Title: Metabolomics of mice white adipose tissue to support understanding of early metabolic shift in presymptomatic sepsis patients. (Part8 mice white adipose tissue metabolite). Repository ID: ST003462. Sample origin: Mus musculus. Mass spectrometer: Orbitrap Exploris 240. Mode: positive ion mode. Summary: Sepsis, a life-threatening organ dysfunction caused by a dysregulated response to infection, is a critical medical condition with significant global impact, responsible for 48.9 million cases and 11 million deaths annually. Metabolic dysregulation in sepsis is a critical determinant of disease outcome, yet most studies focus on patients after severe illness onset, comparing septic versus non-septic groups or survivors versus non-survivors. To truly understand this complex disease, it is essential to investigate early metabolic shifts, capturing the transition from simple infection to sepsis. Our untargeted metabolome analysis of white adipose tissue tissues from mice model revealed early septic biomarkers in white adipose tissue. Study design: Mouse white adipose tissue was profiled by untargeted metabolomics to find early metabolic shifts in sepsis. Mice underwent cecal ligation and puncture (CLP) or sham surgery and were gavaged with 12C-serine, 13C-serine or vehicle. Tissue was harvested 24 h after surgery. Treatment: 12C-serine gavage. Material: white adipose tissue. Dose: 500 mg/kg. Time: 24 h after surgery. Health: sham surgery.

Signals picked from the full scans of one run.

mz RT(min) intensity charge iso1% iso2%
243.195 10.99 7.8e4 - - -
103.075 10.99 7.7e4 - - -
99.080 10.99 6.1e4 - - -
215.126 11.00 7.8e4 - - -
601.374 11.00 6.3e4 - - -
415.211 11.00 6.0e4 - - -
732.547 11.01 2.7e5 1 45 -
115.039 11.01 1.4e5 - - -
246.178 11.01 7.3e4 - - -
368.425 11.02 3.2e5 - - -
461.363 11.02 9.1e4 - - -
564.359 11.02 8.6e4 - - -
152.969 11.02 8.2e4 - - -
248.258 11.02 7.1e4 - - -
672.411 11.02 6.5e4 - - -
185.154 11.02 6.2e4 - - -
804.489 11.02 5.2e4 - - -
253.214 11.03 6.3e5 1 14 -
688.521 11.03 4.2e5 1 38 -
255.232 11.03 4.1e5 1 15 -
237.221 11.03 1.8e5 - - -
664.428 11.03 1.4e5 - - -
242.248 11.03 9.5e4 - - -
291.195 11.03 6.9e4 - - -
584.473 11.04 2.3e5 1 45 -
481.817 11.04 8.9e4 - - -
267.268 11.04 8.1e4 - - -
422.311 11.04 7.0e4 - - -
148.097 11.04 6.7e4 - - -
175.036 11.04 6.4e4 - - -
685.436 11.05 3.4e5 - - -
624.236 11.05 8.7e4 - - -
158.962 11.05 8.2e4 - - -
207.159 11.05 8.1e4 - - -
587.868 11.05 7.8e4 - - -
230.890 11.05 7.4e4 - - -
89.964 11.05 6.9e4 - - -
135.969 11.05 6.7e4 - - -
143.070 11.05 6.4e4 - - -
644.494 11.06 5.2e5 1 44 -
485.306 11.06 3.9e5 1 23 -
952.578 11.06 2.2e5 1 88 -
496.385 11.06 1.7e5 - - -
507.794 11.06 8.8e4 - - -
131.070 11.06 7.7e4 - - -
439.380 11.06 6.3e4 - - -
716.516 11.07 9.6e4 - - -
85.101 11.07 9.2e4 - - -
477.301 11.07 8.1e4 - - -
631.392 11.07 8.0e4 - - -
88.022 11.07 6.7e4 - - -
377.326 11.07 5.8e4 - - -
87.084 11.09 2.0e5 - - -
429.240 11.09 1.6e5 - - -
97.101 11.09 8.1e4 - - -
617.384 11.09 8.0e4 - - -
184.133 11.09 7.1e4 - - -
213.160 11.09 7.0e4 - - -
153.127 11.09 6.7e4 - - -
73.969 11.09 6.6e4 - - -
463.293 11.10 1.6e5 2 52 -
628.500 11.10 8.0e4 - - -
230.183 11.10 7.0e4 - - -
496.340 11.10 6.5e4 - - -
503.799 11.10 6.3e4 - - -
549.507 11.10 6.3e4 - - -
908.552 11.11 3.3e5 1 55 -
312.363 11.11 1.9e5 - - -
708.457 11.11 1.6e5 - - -
352.321 11.11 8.5e4 - - -
177.956 11.11 7.0e4 - - -
167.034 11.12 1.1e5 - - -
679.341 11.12 9.0e4 - - -
422.327 11.12 8.5e4 - - -
143.107 11.12 7.2e4 - - -
327.078 11.12 6.9e4 - - -
532.710 11.12 6.7e4 - - -
790.589 11.12 6.5e4 - - -
864.526 11.13 3.9e5 1 58 25
71.086 11.13 2.7e5 - - -
358.368 11.13 1.9e5 - - -
452.358 11.13 1.2e5 - - -
243.195 11.13 9.1e4 - - -
446.802 11.13 9.0e4 - - -
183.138 11.13 7.9e4 - - -
434.852 11.13 6.3e4 - - -
628.463 11.14 1.6e5 - - -
113.132 11.14 7.6e4 - - -
246.178 11.14 6.9e4 - - -
155.047 11.14 6.1e4 - - -
70.073 11.15 7.5e4 - - -
609.882 11.15 7.0e4 - - -
139.075 11.15 6.9e4 - - -
225.185 11.15 5.2e4 - - -
528.768 11.16 9.2e4 - - -
115.039 11.17 1.3e5 - - -
113.096 11.17 9.2e4 - - -
752.483 11.17 7.2e4 - - -
177.956 11.17 6.1e4 - - -
820.499 11.18 4.3e5 1 59 -
292.285 11.18 3.8e5 - - -
297.241 11.18 1.7e5 - - -
702.536 11.18 1.0e5 - - -
407.337 11.18 9.9e4 - - -
267.231 11.18 7.7e4 - - -
431.777 11.18 6.4e4 - - -
172.170 11.18 6.2e4 - - -
244.227 11.18 6.0e4 - - -
512.316 11.19 1.4e5 - - -
306.300 11.19 8.2e4 - - -
158.118 11.19 7.3e4 - - -
683.293 11.21 6.3e5 - - -
659.287 11.21 3.3e5 - - -
637.305 11.21 2.5e5 1 35 -
675.261 11.21 1.4e5 - - -
513.322 11.21 9.4e4 - - -
331.889 11.21 8.8e4 - - -
187.133 11.21 8.3e4 - - -
75.811 11.21 6.9e4 - - -
135.969 11.21 6.2e4 - - -
684.203 11.21 5.9e4 - - -
207.159 11.21 5.4e4 - - -
776.474 11.22 4.7e5 1 55 14
269.211 11.22 7.3e4 - - -
89.964 11.22 6.8e4 - - -
284.267 11.22 6.4e4 - - -
343.296 11.23 7.8e4 - - -
540.410 11.25 1.9e5 - - -
389.306 11.25 1.1e5 - - -
492.364 11.25 9.8e4 - - -
249.206 11.25 8.6e4 - - -
206.988 11.25 8.3e4 - - -
415.211 11.25 6.8e4 - - -
470.350 11.26 1.1e5 - - -
411.319 11.26 9.0e4 - - -
150.112 11.26 7.2e4 - - -
518.813 11.26 7.1e4 - - -
84.044 11.26 7.1e4 - - -
615.488 11.26 6.5e4 - - -
121.954 11.26 6.3e4 - - -
337.272 11.26 6.2e4 - - -
732.447 11.27 3.7e5 1 56 -
269.248 11.27 3.6e5 1 24 -
285.298 11.27 8.4e4 - - -
619.527 11.27 8.2e4 - - -
193.122 11.27 8.0e4 - - -
522.753 11.27 6.8e4 - - -
556.342 11.28 1.5e5 - - -
287.149 11.28 1.1e5 - - -
309.240 11.28 1.1e5 - - -
315.253 11.28 1.0e5 - - -
557.348 11.28 1.0e5 - - -
422.311 11.28 8.6e4 - - -
127.112 11.28 7.8e4 - - -
452.395 11.28 6.8e4 - - -
192.008 11.28 6.8e4 - - -
617.384 11.28 6.3e4 - - -
448.336 11.29 1.0e5 - - -
237.185 11.29 5.5e4 - - -
87.083 11.30 1.7e5 - - -
103.050 11.30 7.1e4 - - -
168.102 11.30 6.9e4 - - -
365.303 11.30 6.5e4 - - -
688.421 11.31 3.2e5 1 51 -
280.263 11.31 2.3e5 - - -
263.237 11.31 7.0e4 - - -
481.891 11.31 7.0e4 - - -
229.143 11.31 6.5e4 - - -
527.435 11.33 7.7e4 - - -
127.075 11.33 7.4e4 - - -
163.075 11.33 7.0e4 - - -
73.969 11.33 6.3e4 - - -
200.164 11.33 6.2e4 - - -
695.499 11.33 5.6e4 - - -
600.368 11.34 1.7e5 - - -
601.373 11.34 1.1e5 - - -
311.257 11.34 6.1e4 - - -
804.489 11.34 5.9e4 - - -
347.125 11.34 5.8e4 - - -
282.204 11.34 5.7e4 - - -
514.789 11.34 5.5e4 - - -
644.395 11.35 2.3e5 1 55 -
349.238 11.35 1.5e5 - - -
426.324 11.35 1.2e5 2 58 -
834.614 11.35 9.6e4 - - -
543.842 11.35 9.5e4 - - -
143.070 11.35 7.8e4 - - -
70.073 11.35 7.1e4 - - -
760.464 11.35 6.9e4 - - -
172.170 11.35 6.3e4 - - -
483.409 11.35 6.2e4 - - -
471.796 11.35 5.9e4 - - -
154.123 11.35 5.8e4 - - -
366.373 11.35 5.8e4 - - -
478.368 11.36 9.6e4 - - -
326.147 11.36 8.7e4 - - -
361.222 11.36 7.0e4 - - -
175.036 11.36 6.2e4 - - -
404.311 11.37 9.6e4 - - -
672.411 11.37 6.1e4 - - -
289.274 11.38 2.0e5 - - -
790.588 11.38 1.5e5 - - -
479.371 11.38 7.9e4 - - -
233.175 11.38 6.2e4 - - -
257.190 11.38 6.2e4 - - -
119.086 11.39 7.6e4 - - -
467.301 11.39 6.5e4 - - -
300.290 11.40 7.6e4 - - -
402.358 11.40 7.1e4 - - -
337.932 11.40 7.1e4 - - -
746.562 11.41 2.6e5 - - -
565.855 11.41 7.7e4 - - -
495.224 11.42 7.7e4 - - -
573.860 11.42 7.1e4 - - -
521.773 11.42 6.6e4 - - -
369.384 11.42 5.7e4 - - -
202.144 11.42 5.7e4 - - -
496.421 11.42 5.5e4 - - -
197.117 11.44 7.2e4 - - -
256.300 11.44 6.1e4 - - -
185.154 11.44 5.4e4 - - -
747.566 11.45 1.1e5 - - -
538.539 11.45 6.9e4 - - -
225.185 11.45 6.8e4 - - -
579.361 11.45 6.1e4 - - -
702.536 11.46 4.2e5 1 38 -
127.112 11.46 7.6e4 - - -
543.842 11.46 6.9e4 - - -
528.768 11.46 6.9e4 - - -
156.102 11.46 6.4e4 - - -
684.204 11.46 6.3e4 - - -
658.510 11.47 5.3e5 1 46 -
512.416 11.47 9.6e4 - - -
206.988 11.47 6.8e4 - - -
619.527 11.47 6.4e4 - - -
434.852 11.47 6.0e4 - - -
469.329 11.48 8.5e4 - - -
190.988 11.48 7.6e4 - - -
187.096 11.49 7.4e4 - - -
491.309 11.49 7.4e4 - - -
521.829 11.49 6.9e4 - - -
517.778 11.49 6.5e4 - - -
143.107 11.49 6.2e4 - - -
199.133 11.50 8.3e4 - - -
511.327 11.50 7.7e4 - - -
229.143 11.50 7.1e4 - - -
215.126 11.50 6.9e4 - - -
313.310 11.50 6.8e4 - - -
135.102 11.50 6.4e4 - - -
535.335 11.51 9.3e4 - - -
331.889 11.51 6.8e4 - - -
133.960 11.51 6.3e4 - - -
88.022 11.51 6.1e4 - - -
129.048 11.51 6.0e4 - - -
163.075 11.52 6.9e4 - - -
285.206 11.52 6.7e4 - - -
184.133 11.52 6.2e4 - - -
470.812 11.52 6.1e4 - - -
104.071 11.52 5.9e4 - - -
553.407 11.53 4.5e5 1 34 -
513.415 11.53 1.8e5 1 37 -
139.075 11.53 7.5e4 - - -
556.442 11.53 6.9e4 - - -
609.881 11.53 6.0e4 - - -
632.277 11.53 6.0e4 - - -
548.452 11.55 2.7e5 1 33 -
135.117 11.55 7.8e4 - - -
125.032 11.55 7.1e4 - - -
287.269 11.55 6.4e4 - - -
448.351 11.55 5.9e4 - - -
670.232 11.55 5.5e4 - - -
257.248 11.56 7.2e4 - - -
269.211 11.56 6.9e4 - - -
369.428 11.56 6.8e4 - - -
121.954 11.56 6.8e4 - - -
431.777 11.56 6.5e4 - - -
87.085 11.57 2.0e5 - - -
624.236 11.57 6.9e4 - - -
97.101 11.57 6.3e4 - - -
268.227 11.57 6.2e4 - - -
760.464 11.58 7.8e4 - - -
131.070 11.58 6.6e4 - - -
113.096 11.58 6.5e4 - - -
538.539 11.59 7.7e4 - - -
649.303 11.59 7.7e4 - - -
337.932 11.59 7.1e4 - - -
422.311 11.59 6.8e4 - - -
154.123 11.59 6.8e4 - - -
225.185 11.59 6.2e4 - - -
249.206 11.59 6.1e4 - - -
691.350 11.60 1.4e5 - - -
153.127 11.60 7.4e4 - - -
300.290 11.60 6.9e4 - - -
230.890 11.60 6.9e4 - - -
573.359 11.61 7.1e4 - - -
185.154 11.61 6.5e4 - - -
336.326 11.62 7.5e4 - - -
148.097 11.62 7.5e4 - - -
183.174 11.62 7.4e4 - - -
415.211 11.62 6.9e4 - - -
343.296 11.62 6.3e4 - - -
426.324 11.63 1.1e5 - - -
230.183 11.63 6.6e4 - - -
438.379 11.64 6.0e5 - - -
371.363 11.64 2.6e5 - - -
143.107 11.64 6.8e4 - - -
168.102 11.64 6.8e4 - - -
207.174 11.64 6.2e4 - - -
255.232 11.65 4.5e5 1 21 -
394.353 11.65 2.8e5 - - -
272.258 11.65 2.0e5 - - -
340.358 11.65 2.0e5 - - -
115.038 11.65 1.2e5 - - -
359.243 11.65 7.8e4 - - -
213.185 11.65 7.4e4 - - -
158.962 11.65 7.2e4 - - -
679.341 11.65 5.7e4 - - -
237.221 11.67 1.6e5 - - -
377.326 11.67 1.6e5 - - -
277.214 11.67 1.2e5 - - -
339.251 11.67 9.0e4 - - -
358.274 11.67 7.7e4 - - -
617.384 11.67 7.5e4 - - -
253.142 11.67 7.3e4 - - -
196.126 11.67 6.0e4 - - -
237.185 11.67 5.5e4 - - -
315.253 11.68 5.0e5 1 16 -
111.080 11.68 7.8e4 - - -
245.051 11.68 7.7e4 - - -
428.381 11.68 6.8e4 - - -
193.159 11.68 6.7e4 - - -
365.303 11.68 6.1e4 - - -
129.091 11.69 8.8e4 - - -
103.050 11.69 7.4e4 - - -
135.969 11.69 7.3e4 - - -
747.567 11.70 1.0e5 - - -
315.134 11.70 8.2e4 - - -
88.022 11.70 7.0e4 - - -
719.703 11.70 6.4e4 - - -
452.358 11.70 5.7e4 - - -
372.319 11.71 2.9e5 - - -
449.360 11.71 1.1e5 - - -
241.180 11.71 7.2e4 - - -
470.812 11.71 6.2e4 - - -
491.309 11.72 8.2e4 - - -
511.327 11.72 7.6e4 - - -
631.393 11.72 7.6e4 - - -
393.298 11.73 2.4e5 1 28 -
402.358 11.73 1.1e5 - - -
99.080 11.73 8.3e4 - - -
388.342 11.73 8.3e4 - - -
70.073 11.73 8.2e4 - - -
528.768 11.73 6.7e4 - - -
89.964 11.73 6.5e4 - - -
446.801 11.73 6.3e4 - - -
331.889 11.73 6.0e4 - - -
556.442 11.73 5.9e4 - - -
270.316 11.74 1.5e5 - - -
684.203 11.74 6.7e4 - - -
152.969 11.74 6.5e4 - - -
319.284 11.74 6.5e4 - - -
371.101 11.75 3.6e5 1 34 17
193.143 11.75 8.0e4 - - -
579.361 11.75 7.9e4 - - -
246.178 11.75 7.5e4 - - -
347.126 11.75 6.2e4 - - -
133.959 11.75 5.9e4 - - -
554.176 11.76 5.7e5 1 51 35
537.149 11.76 1.3e5 - - -
444.405 11.76 8.7e4 - - -
543.842 11.76 7.6e4 - - -
267.268 11.76 7.2e4 - - -
153.127 11.76 6.7e4 - - -
230.890 11.76 6.3e4 - - -
196.126 11.76 5.4e4 - - -
522.753 11.76 5.2e4 - - -
427.378 11.78 2.5e5 - - -
185.154 11.78 6.6e4 - - -
215.126 11.78 6.5e4 - - -
454.767 11.78 6.2e4 - - -
267.231 11.78 5.8e4 - - -
311.164 11.79 1.1e5 - - -
434.852 11.79 6.5e4 - - -
804.490 11.79 6.3e4 - - -
148.973 11.79 5.5e4 - - -
694.496 11.80 1.5e5 - - -
206.988 11.80 7.1e4 - - -
469.296 11.81 7.4e4 - - -
469.329 11.81 7.2e4 - - -
139.075 11.81 6.9e4 - - -
632.277 11.81 6.7e4 - - -
192.008 11.81 6.6e4 - - -
521.829 11.81 6.4e4 - - -
376.819 11.81 6.3e4 - - -
103.050 11.81 5.8e4 - - -
496.421 11.81 5.7e4 - - -
615.487 11.82 2.5e5 - - -
369.384 11.82 2.3e5 - - -
619.527 11.82 7.1e4 - - -
269.211 11.82 7.0e4 - - -
